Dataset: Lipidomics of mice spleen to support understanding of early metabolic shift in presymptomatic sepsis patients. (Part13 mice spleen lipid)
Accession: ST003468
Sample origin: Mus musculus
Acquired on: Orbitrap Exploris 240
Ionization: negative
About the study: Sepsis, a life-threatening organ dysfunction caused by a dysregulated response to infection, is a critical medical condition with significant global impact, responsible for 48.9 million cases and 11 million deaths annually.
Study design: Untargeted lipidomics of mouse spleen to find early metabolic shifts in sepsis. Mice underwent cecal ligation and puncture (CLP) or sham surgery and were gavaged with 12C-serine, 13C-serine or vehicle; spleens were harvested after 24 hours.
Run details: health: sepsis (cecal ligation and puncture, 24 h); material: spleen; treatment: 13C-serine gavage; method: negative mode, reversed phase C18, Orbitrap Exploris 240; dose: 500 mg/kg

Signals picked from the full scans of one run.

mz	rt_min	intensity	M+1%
793.169	8.32	6.5e5	-
892.085	8.32	4.4e5	70
1006.427	8.32	2.0e5	65
880.120	8.32	1.7e5	-
568.495	8.34	3.4e5	37
1005.165	8.34	2.2e5	90
558.465	8.34	1.8e5	39
803.104	8.35	3.0e5	-
636.481	8.35	2.2e5	-
816.507	8.35	2.1e5	-
1007.151	8.36	3.7e5	84
899.564	8.36	2.9e5	57
805.104	8.36	2.1e5	-
931.135	8.38	4.5e5	-
898.149	8.39	1.8e5	39
929.132	8.40	4.1e5	85
992.072	8.40	2.5e5	90
804.106	8.40	2.1e5	-
957.153	8.40	1.7e5	82
933.130	8.41	2.6e5	52
727.108	8.42	5.6e5	63
932.137	8.42	2.3e5	-
871.570	8.42	2.1e5	60
817.157	8.43	9.7e5	75
257.819	8.43	1.9e5	-
776.522	8.45	3.9e5	47
840.575	8.46	6.2e5	52
791.540	8.46	5.2e5	-
492.109	8.46	2.4e5	-
836.543	8.47	7.0e5	61
803.196	8.47	3.1e5	81
870.482	8.47	2.8e5	41
494.106	8.47	2.3e5	26
834.526	8.47	1.9e5	54
219.845	8.48	7.6e5	-
808.511	8.48	3.6e5	48
953.122	8.50	1.0e6	90
790.537	8.50	9.7e5	-
742.530	8.51	5.3e5	-
762.565	8.51	4.2e5	47
816.575	8.51	2.1e5	-
935.112	8.52	2.7e5	81
1097.086	8.53	4.5e5	98
1118.009	8.53	2.9e5	70
902.484	8.53	2.8e5	53
863.162	8.54	3.7e5	82
1116.011	8.54	2.3e5	100
840.516	8.55	3.9e5	52
1107.980	8.55	2.9e5	75
207.837	8.59	3.8e5	-
205.840	8.59	3.5e5	-
215.868	8.59	2.9e5	-
229.921	8.59	1.9e5	-
255.822	8.59	1.9e5	-
221.842	8.61	5.1e5	-
261.892	8.61	2.1e5	-
722.513	8.64	3.5e5	42
880.567	8.67	4.2e5	54
942.539	8.67	2.4e5	54
1105.982	8.67	2.1e5	93
1023.090	8.67	2.0e5	94
937.181	8.69	1.9e5	78
748.528	8.71	1.1e6	48
567.088	8.71	3.4e5	44
802.127	8.71	2.2e5	-
1007.146	8.72	3.4e5	88
1026.072	8.72	3.0e5	97
521.082	8.72	2.2e5	44
1037.096	8.72	1.9e5	68
896.188	8.72	1.9e5	80
743.139	8.73	1.2e6	64
947.181	8.73	6.0e5	79
833.189	8.74	4.3e5	76
869.165	8.77	3.7e5	70
801.126	8.77	2.6e5	-
803.126	8.77	1.8e5	-
879.194	8.78	2.7e5	75
341.049	8.79	2.6e5	-
709.552	8.79	1.9e5	47
779.563	8.80	3.1e5	-
816.576	8.82	5.7e5	47
766.537	8.83	4.8e5	52
891.176	8.83	2.3e5	86
778.560	8.84	6.3e5	-
913.581	8.84	5.8e5	56
764.523	8.85	7.1e5	51
906.584	8.85	6.6e5	46
1036.541	8.85	1.9e5	-
968.554	8.86	3.1e5	55
974.571	8.86	1.7e5	54
841.606	8.87	2.4e5	-
740.523	8.88	7.8e5	45
217.866	8.88	2.0e5	-
504.135	8.89	2.1e5	30
929.132	8.89	1.7e5	85
493.242	8.91	5.3e5	-
798.544	8.91	3.7e5	49
502.138	8.91	3.0e5	-
803.104	8.93	4.8e5	80
229.874	8.93	2.3e5	-
